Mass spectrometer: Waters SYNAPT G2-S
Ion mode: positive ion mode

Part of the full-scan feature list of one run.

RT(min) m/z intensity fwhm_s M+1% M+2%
1.25 273.0516 2.9e2 28 - -
1.25 169.9666 2.2e2 32 - -
1.33 231.0105 1.6e3 25 - -
1.33 156.9809 1.2e3 12 - -
1.33 169.9060 8.2e2 48 - -
1.33 176.0666 8.0e2 17 - -
1.33 182.0580 5.9e2 57 - -
1.33 162.9979 3.0e2 17 - -
1.33 185.8922 3.0e2 36 - -
1.39 149.0192 1.6e3 16 - -
1.39 209.9280 1.2e3 37 - -
1.39 306.0034 1.1e3 20 - -
1.39 276.1441 1.1e3 15 - -
1.39 157.9660 1.0e3 35 - -
1.39 117.9350 1.0e3 40 - -
1.39 143.0015 9.0e2 25 - -
1.39 154.9665 7.8e2 32 - -
1.39 233.9816 7.4e2 28 - -
1.39 172.9779 5.2e2 40 - -
1.39 113.9402 4.9e2 40 - -
1.39 211.9436 4.7e2 15 - -
1.39 229.0354 2.4e2 20 - -
1.47 136.0397 4.2e3 15 - -
1.47 175.0478 4.2e3 15 - -
1.47 140.0687 1.7e3 49 - -
1.47 154.0499 1.5e3 20 - -
1.47 203.9705 5.0e2 15 - -
1.47 175.9754 4.9e2 28 - -
1.47 197.9618 3.8e2 32 - -
1.47 211.9167 3.8e2 16 - -
1.47 185.9616 3.4e2 20 - -
1.47 213.9249 3.2e2 25 - -
1.47 101.9646 3.0e2 28 - -
1.47 206.9359 2.7e2 23 - -
1.47 156.0423 2.0e2 25 - -
1.53 181.9335 9.1e2 32 - -
1.53 118.9207 4.3e2 44 - -
1.53 372.1041 3.7e2 20 - -
1.53 237.9361 3.0e2 23 - -
1.53 438.1926 2.8e2 16 - -
